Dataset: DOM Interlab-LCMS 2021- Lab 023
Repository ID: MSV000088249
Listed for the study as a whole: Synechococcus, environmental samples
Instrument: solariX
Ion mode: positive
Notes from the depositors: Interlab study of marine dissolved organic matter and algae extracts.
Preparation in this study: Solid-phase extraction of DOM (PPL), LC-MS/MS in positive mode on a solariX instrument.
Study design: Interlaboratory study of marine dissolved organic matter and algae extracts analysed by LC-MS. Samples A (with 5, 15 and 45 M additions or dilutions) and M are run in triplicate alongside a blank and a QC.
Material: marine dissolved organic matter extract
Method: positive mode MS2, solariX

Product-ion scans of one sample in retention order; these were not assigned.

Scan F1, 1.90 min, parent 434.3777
MZ          height (%)
-----------------------
163.061     31
255.109     100
256.112     9
258.112     9
325.115     6
417.163     14

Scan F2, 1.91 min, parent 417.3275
MZ          height (%)
-----------------------
163.061     81
164.064     6
176.969     3
255.109     100
256.112     3
258.112     20

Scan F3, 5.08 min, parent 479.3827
MZ          height (%)
-----------------------
168.066     11
186.077     22
204.088     100
205.091     9
276.109     5

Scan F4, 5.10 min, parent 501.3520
MZ          height (%)
-----------------------
167.058     6
168.067     5
176.970     3
204.088     100

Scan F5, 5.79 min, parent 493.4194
MZ          height (%)
-----------------------
168.067     11
186.077     22
204.088     100
205.091     11
290.125     10

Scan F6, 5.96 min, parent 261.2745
MZ          height (%)
-----------------------
170.119     18
176.970     13
198.114     100
244.119     97
245.123     14

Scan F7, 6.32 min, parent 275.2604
MZ          height (%)
-----------------------
176.969     68
258.135     100

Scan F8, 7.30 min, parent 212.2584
MZ          height (%)
-----------------------
195.093     100
196.096     18

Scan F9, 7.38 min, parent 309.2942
MZ          height (%)
-----------------------
163.076     5
176.970     3
180.103     100
181.106     11
292.120     6

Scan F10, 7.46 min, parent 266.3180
MZ          height (%)
-----------------------
172.134     25
176.969     26
194.116     39
195.093     48
204.140     100
245.140     40
257.249     30

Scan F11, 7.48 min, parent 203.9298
MZ          height (%)
-----------------------
176.969     70
202.160     100

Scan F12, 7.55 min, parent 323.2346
MZ          height (%)
-----------------------
163.076     5
170.119     40
176.970     5
180.103     100
181.106     14
306.135     7

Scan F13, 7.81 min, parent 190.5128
MZ          height (%)
-----------------------
176.969     77
183.103     100

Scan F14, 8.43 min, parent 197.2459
MZ          height (%)
-----------------------
161.097     32
162.100     4
179.108     100
180.111     11

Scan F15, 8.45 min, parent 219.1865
MZ          height (%)
-----------------------
161.097     14
162.100     3
179.108     46
197.118     100
198.122     6

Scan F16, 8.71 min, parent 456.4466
MZ          height (%)
-----------------------
259.155     100
260.159     13
277.166     20
421.209     4

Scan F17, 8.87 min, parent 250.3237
MZ          height (%)
-----------------------
163.134     38
176.969     20
185.116     100
193.085     56
211.095     33
223.134     25
224.129     20

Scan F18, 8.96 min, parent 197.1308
MZ          height (%)
-----------------------
151.113     3
161.097     38
162.100     5
179.108     100
180.111     12
195.187     4

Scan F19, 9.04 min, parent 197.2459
MZ          height (%)
-----------------------
151.113     3
161.097     35
162.100     4
179.108     100
180.111     12

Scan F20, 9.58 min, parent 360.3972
MZ          height (%)
-----------------------
155.108     21
160.134     52
176.969     15
180.138     15
187.134     100
188.137     18
193.123     27
197.118     21
211.134     16
225.150     93
228.161     25
246.171     40
307.229     21
338.234     31

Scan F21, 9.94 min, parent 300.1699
MZ          height (%)
-----------------------
154.124     6
176.969     7
186.150     73
232.207     100
233.211     11

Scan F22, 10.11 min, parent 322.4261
MZ          height (%)
-----------------------
161.120     28
176.969     12
220.207     14
225.113     19
264.197     14
290.213     12
293.198     100

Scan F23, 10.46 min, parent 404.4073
MZ          height (%)
-----------------------
167.071     3
176.969     3
191.108     7
197.118     3
199.098     3
202.134     5
219.103     100
220.106     11
225.150     4
232.156     4
239.129     5
241.145     7
257.249     5
386.257     5

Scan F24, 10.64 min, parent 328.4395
MZ          height (%)
-----------------------
186.150     100
187.153     10
200.166     12
235.075     54
236.078     8
252.101     58
273.171     5
277.218     7
279.161     8
309.208     8

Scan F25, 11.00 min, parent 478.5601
MZ          height (%)
-----------------------
191.144     32
235.227     32
239.171     35
249.150     39
265.145     33
284.963     41
291.197     29
299.187     33
302.307     100
377.183     31
391.287     30
460.329     93

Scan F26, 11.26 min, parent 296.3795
MZ          height (%)
-----------------------
176.969     4
196.207     100
197.210     11
210.223     73
211.226     11
247.155     4
291.197     10

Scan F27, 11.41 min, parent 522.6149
MZ          height (%)
-----------------------
325.239     100
326.243     18
327.255     30
328.258     5
343.250     11
487.293     5
489.309     4

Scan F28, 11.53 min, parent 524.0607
MZ          height (%)
-----------------------
176.969     5
179.108     7
211.134     7
267.197     6
267.233     6
289.181     7
295.229     6
325.239     40
326.242     7
327.255     100
328.258     18
345.266     9
391.286     7
489.309     7

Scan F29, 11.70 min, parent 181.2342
MZ          height (%)
-----------------------
153.128     6
158.155     5
163.113     100
164.116     16
176.969     4

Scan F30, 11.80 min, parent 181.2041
MZ          height (%)
-----------------------
163.113     100
164.116     12
176.969     13

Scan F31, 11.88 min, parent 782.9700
MZ          height (%)
-----------------------
181.123     93
249.207     20
253.218     24
260.851     100
261.185     54
267.197     30
267.233     22
285.280     24
327.255     21
367.133     39
378.375     59
388.236     29
391.274     23
433.284     20

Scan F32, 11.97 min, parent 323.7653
MZ          height (%)
-----------------------
161.097     6
176.969     6
181.123     26
219.139     8
226.124     42
251.202     7
255.176     10
268.192     5
273.186     100
274.190     17
275.202     10
291.197     20
293.213     10
305.213     13

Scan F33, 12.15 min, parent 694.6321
MZ          height (%)
-----------------------
165.796     8
171.800     6
259.155     40
260.159     5
298.349     4
313.276     41
314.279     8
495.334     10
496.338     4
497.386     100
498.390     33
499.393     6
515.397     61
516.401     19

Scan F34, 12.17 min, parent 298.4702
MZ          height (%)
-----------------------
149.174     28
171.799     17
171.800     100
172.135     13
176.970     11
259.156     12
293.213     11

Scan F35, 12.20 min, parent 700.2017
MZ          height (%)
-----------------------
174.860     11
233.146     100
233.815     7
349.718     45
350.220     19
447.318     24
692.754     6
697.381     6
697.530     19
698.384     7
698.534     18

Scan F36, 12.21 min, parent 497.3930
MZ          height (%)
-----------------------
165.796     8
176.969     5
203.129     10
233.146     46
349.715     13
349.720     10
447.318     10
497.386     100

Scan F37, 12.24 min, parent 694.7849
MZ          height (%)
-----------------------
165.796     8
171.800     6
217.145     6
259.155     40
260.159     5
298.349     3
313.276     44
314.279     8
497.386     100
498.390     32
499.393     5
515.397     63
516.401     21
517.404     3

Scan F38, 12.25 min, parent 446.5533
MZ          height (%)
-----------------------
149.107     4
172.135     12
223.158     8
258.201     8
259.156     100
260.159     11
298.349     12
311.260     6

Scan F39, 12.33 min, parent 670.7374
MZ          height (%)
-----------------------
163.061     4
311.260     37
312.263     7
323.224     3
325.115     4
329.271     100
330.274     20
367.248     4
473.314     8
491.324     12
635.367     5

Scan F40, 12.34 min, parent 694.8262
MZ          height (%)
-----------------------
165.796     8
171.800     5
259.155     35
260.159     5
313.276     37
314.279     6
330.274     8
355.286     6
497.350     10
497.386     100
498.390     32
499.393     5
515.397     55
516.400     17

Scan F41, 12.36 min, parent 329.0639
MZ          height (%)
-----------------------
165.796     63
176.969     20
233.191     22
237.222     20
251.202     100
296.224     21
311.260     22
314.279     20

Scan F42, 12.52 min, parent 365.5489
MZ          height (%)
-----------------------
155.108     38
203.129     56
204.132     64
277.218     100
278.221     24
291.197     37
303.161     29
310.240     30
313.195     77
331.206     24
363.216     45

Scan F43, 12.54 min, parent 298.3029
MZ          height (%)
-----------------------
176.970     84
277.218     100

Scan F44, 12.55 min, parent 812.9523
MZ          height (%)
-----------------------
176.969     11
270.856     17
298.349     76
313.276     100
314.279     15
331.286     11
367.248     14
465.254     9
539.291     93
540.294     25
551.506     61
552.509     22
569.517     41
570.520     20

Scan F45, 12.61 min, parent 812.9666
MZ          height (%)
-----------------------
176.970     9
270.856     14
313.275     91
314.279     19
331.286     10
465.254     10
539.291     100
540.295     25
551.506     56
552.509     22
569.517     38
570.520     16

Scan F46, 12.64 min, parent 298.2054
MZ          height (%)
-----------------------
176.969     34
235.134     86
253.145     100

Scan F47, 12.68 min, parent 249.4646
MZ          height (%)
-----------------------
175.076     4
179.071     20
185.134     4
189.128     5
193.087     5
203.144     4
213.129     7
231.139     100
232.143     15
241.181     5

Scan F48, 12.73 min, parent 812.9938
MZ          height (%)
-----------------------
217.196     13
270.856     14
271.190     8
313.275     100
314.279     15
327.255     16
331.286     12
465.254     11
539.291     89
540.295     25
551.506     68
552.510     22
569.517     45
570.521     16

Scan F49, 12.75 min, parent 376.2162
MZ          height (%)
-----------------------
155.108     23
173.118     10
177.128     7
187.134     100
188.137     13
195.139     8
203.129     17
227.165     12
241.181     13
277.218     31
291.234     15
309.244     29
310.248     6
323.260     9

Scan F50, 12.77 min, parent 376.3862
MZ          height (%)
-----------------------
155.108     21
173.118     12
187.134     100
188.137     12
203.129     14
227.165     9
253.218     13
277.218     22
285.244     13
291.234     9
298.349     18
309.244     20
311.260     17
342.266     18

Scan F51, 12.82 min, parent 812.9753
MZ          height (%)
-----------------------
176.969     10
270.856     16
313.276     100
314.279     20
331.286     10
465.255     8
539.291     95
540.295     27
551.506     66
552.510     24
569.517     40
570.520     15

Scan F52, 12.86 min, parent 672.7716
MZ          height (%)
-----------------------
313.276     22
314.279     4
331.286     100
332.290     20
475.329     66
476.333     18
493.340     9
637.383     18
638.386     6

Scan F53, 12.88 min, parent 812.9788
MZ          height (%)
-----------------------
176.969     6
270.856     12
271.190     6
313.276     78
314.279     15
331.286     100
465.254     6
493.340     8
539.291     71
540.295     17
551.506     43
552.510     17
569.517     34
570.521     11

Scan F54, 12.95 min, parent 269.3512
MZ          height (%)
-----------------------
155.108     100
156.111     7
159.118     3
191.181     4
205.196     6
215.181     9
223.207     12
233.191     8
251.202     17
252.205     4
263.223     4

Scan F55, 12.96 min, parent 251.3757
MZ          height (%)
-----------------------
149.097     22
149.133     19
153.128     9
155.108     100
159.118     23
163.113     14
173.133     17
177.128     11
191.181     25
197.118     12
205.196     21
215.181     35
223.207     10
233.191     32

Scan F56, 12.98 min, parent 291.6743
MZ          height (%)
-----------------------
149.133     8
155.108     100
173.133     12
176.969     9
233.191     18
251.202     22
275.202     9

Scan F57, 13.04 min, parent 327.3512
MZ          height (%)
-----------------------
219.212     22
237.223     30
251.202     22
255.233     18
267.197     17
270.187     31
275.202     13
277.218     14
299.223     100
307.228     14
309.244     12
311.260     28
321.206     66
323.221     41

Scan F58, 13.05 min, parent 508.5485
MZ          height (%)
-----------------------
219.212     10
237.223     23
255.233     20
309.244     9
311.260     62
312.263     11
321.206     12
323.221     7
327.080     42
328.083     16
329.271     100
330.274     22
473.313     43
474.317     13

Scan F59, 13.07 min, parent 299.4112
MZ          height (%)
-----------------------
151.113     39
152.116     4
155.108     5
173.118     6
203.181     5
221.191     5
231.176     7
249.186     100
250.190     16
251.202     7
267.197     91
268.200     16
281.213     22
282.216     4

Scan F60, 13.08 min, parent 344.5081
MZ          height (%)
-----------------------
151.113     12
155.108     13
203.129     18
249.186     100
251.202     68
268.201     15
275.202     15
277.218     24
279.234     13
291.234     12
297.208     21
299.352     14
309.244     14
328.265     38

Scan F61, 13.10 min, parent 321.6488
MZ          height (%)
-----------------------
151.113     22
163.113     10
165.092     9
245.191     15
249.186     15
251.202     19
255.176     9
271.171     12
273.187     55
289.181     19
291.197     100
292.201     16
297.208     9
305.213     37

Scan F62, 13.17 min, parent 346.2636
MZ          height (%)
-----------------------
176.969     8
251.202     100
252.205     17
265.181     10
277.218     15
279.197     26
279.233     13
297.208     23
309.244     8
313.276     27
327.254     9
328.265     50
329.268     12
331.286     14

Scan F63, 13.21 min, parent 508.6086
MZ          height (%)
-----------------------
237.223     10
255.233     8
311.260     57
312.263     12
329.271     100
330.274     21
473.314     4

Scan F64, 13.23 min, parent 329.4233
MZ          height (%)
-----------------------
149.133     16
163.149     12
165.137     64
219.212     79
220.215     14
237.223     50
238.226     21
251.202     18
255.233     91
256.237     17
311.260     100
312.263     16

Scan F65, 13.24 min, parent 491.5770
MZ          height (%)
-----------------------
176.970     5
219.212     52
237.223     36
238.226     15
255.233     100
256.237     6
279.234     6
311.260     60
312.263     11
329.271     28
330.274     7
489.285     6

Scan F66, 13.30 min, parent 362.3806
MZ          height (%)
-----------------------
171.103     16
185.118     14
189.113     47
203.129     55
271.228     12
277.218     14
291.255     100
298.349     9
323.224     32
327.255     9
331.213     12
337.239     57
345.229     11
359.221     20

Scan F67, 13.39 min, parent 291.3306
MZ          height (%)
-----------------------
151.097     100
176.970     9
235.171     10
247.228     79
260.166     8
265.218     39
267.197     21
268.201     9
274.218     12
279.234     9
281.213     11
289.179     58
289.218     8

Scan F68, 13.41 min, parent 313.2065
MZ          height (%)
-----------------------
149.024     100
150.028     6
151.097     6
205.087     6
263.202     19
264.205     4
267.197     5
279.233     4
281.213     20
291.255     23
295.229     5
307.228     3

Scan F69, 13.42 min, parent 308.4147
MZ          height (%)
-----------------------
149.024     53
151.097     100
152.101     6
153.128     10
165.128     6
173.133     6
175.149     7
241.197     6
259.207     14
263.202     19
275.202     8
277.218     25
291.255     50
292.258     7

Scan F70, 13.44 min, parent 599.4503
MZ          height (%)
-----------------------
149.024     25
151.097     10
176.969     5
291.080     6
291.255     11
313.237     100
349.122     10

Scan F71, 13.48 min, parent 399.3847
MZ          height (%)
-----------------------
199.074     100
200.078     6
225.090     3
299.164     71
300.167     10
317.211     5
335.127     3
351.253     4

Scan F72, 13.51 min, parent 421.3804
MZ          height (%)
-----------------------
155.138     28
176.969     34
200.078     67
277.218     55
300.167     57
309.244     28
321.146     100
351.253     42
419.242     41

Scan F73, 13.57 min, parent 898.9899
MZ          height (%)
-----------------------
295.229     15
309.244     16
313.237     15
325.239     16
351.219     17
367.211     12
385.214     12
399.253     14
539.397     83
540.401     26
557.408     100
558.411     36
719.462     30
720.465     12

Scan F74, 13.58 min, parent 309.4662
MZ          height (%)
-----------------------
151.097     100
161.133     21
165.128     17
173.134     18
175.149     17
250.218     47
259.207     20
277.218     57
279.197     26
279.233     27
291.255     58
297.208     17

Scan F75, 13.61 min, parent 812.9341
MZ          height (%)
-----------------------
183.837     5
270.856     14
271.190     6
313.276     100
314.279     18
331.286     8
465.254     12
539.291     99
540.295     24
541.298     5
551.506     68
552.510     26
569.517     43
570.521     12

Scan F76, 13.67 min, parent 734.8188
MZ          height (%)
-----------------------
179.128     8
301.166     9
311.260     14
312.263     3
353.268     9
385.214     9
535.366     6
536.370     3
537.381     100
537.404     3
538.385     32
539.388     5
555.392     24
556.395     9

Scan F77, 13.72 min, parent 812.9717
MZ          height (%)
-----------------------
176.970     7
270.856     14
313.276     100
314.279     18
331.286     13
375.216     7
377.232     16
465.254     10
539.291     94
540.295     24
551.506     64
552.510     21
569.517     45
570.520     17

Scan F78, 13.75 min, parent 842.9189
MZ          height (%)
-----------------------
161.124     5
167.128     8
245.140     10
291.255     4
313.276     10
353.268     4
423.736     4
483.370     69
484.374     21
501.381     100
502.385     32
503.388     5
663.435     34
664.439     13

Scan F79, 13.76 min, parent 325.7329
MZ          height (%)
-----------------------
165.128     19
179.108     21
193.123     16
209.155     23
229.196     33
247.207     54
275.202     86
277.218     100
278.221     16
291.255     15
293.213     61
295.228     59
307.229     27
309.244     23

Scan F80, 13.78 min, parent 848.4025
MZ          height (%)
-----------------------
176.969     12
193.123     11
209.155     11
229.196     24
259.207     11
277.218     100
282.827     44
283.162     11
295.228     53
423.737     22
483.371     13
663.435     52
683.401     11
838.571     21

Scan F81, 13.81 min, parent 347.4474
MZ          height (%)
-----------------------
155.108     89
176.970     61
187.134     50
203.129     64
273.186     60
279.234     76
328.266     68
345.205     100

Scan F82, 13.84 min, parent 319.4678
MZ          height (%)
-----------------------
156.139     14
279.234     100
280.237     29
281.213     13
291.234     18
295.228     22
305.213     25
307.229     17
309.244     24

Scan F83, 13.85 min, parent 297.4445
MZ          height (%)
-----------------------
149.097     13
149.133     13
153.128     37
159.118     14
161.133     12
163.113     14
173.133     15
183.139     18
219.212     21
233.228     23
243.212     33
261.223     46
279.233     100
280.237     32

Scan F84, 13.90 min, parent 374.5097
MZ          height (%)
-----------------------
157.123     19
179.108     13
185.118     24
203.129     100
211.134     22
215.129     8
229.145     15
243.160     9
277.218     15
279.233     72
280.237     16
307.228     36
325.239     10
327.218     8

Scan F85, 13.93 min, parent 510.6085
MZ          height (%)
-----------------------
298.349     8
311.260     7
313.276     100
314.279     20
329.271     18
331.286     79
332.290     17
349.237     11
351.253     17
376.272     8
388.272     10
475.329     49
476.332     11
495.371     9

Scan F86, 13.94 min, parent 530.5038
MZ          height (%)
-----------------------
165.124     8
183.103     7
259.155     16
311.260     21
312.263     4
495.337     3
495.371     100
496.374     31
497.377     5

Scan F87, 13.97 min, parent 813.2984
MZ          height (%)
-----------------------
270.856     15
313.276     100
314.279     16
455.376     12
473.386     18
495.371     49
496.374     13
539.291     87
540.295     26
551.506     55
552.510     21
569.517     37
570.520     14
635.440     14

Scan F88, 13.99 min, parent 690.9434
MZ          height (%)
-----------------------
166.824     8
167.159     3
250.236     3
349.252     7
482.459     6
496.375     3
500.470     100
501.473     35
502.477     5
672.507     6

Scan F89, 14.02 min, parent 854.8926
MZ          height (%)
-----------------------
171.128     8
235.207     12
259.155     10
307.229     15
311.260     10
329.161     7
403.235     10
415.309     14
425.217     18
495.371     40
496.374     14
513.381     100
514.385     31
675.435     16

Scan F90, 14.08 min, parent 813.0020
MZ          height (%)
-----------------------
176.970     6
270.856     15
271.190     7
313.276     94
314.279     19
331.286     9
465.254     12
539.291     100
540.295     24
551.506     60
552.510     23
569.517     37
570.520     12
810.564     8

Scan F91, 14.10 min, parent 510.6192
MZ          height (%)
-----------------------
313.276     67
314.279     14
331.286     100
332.290     21
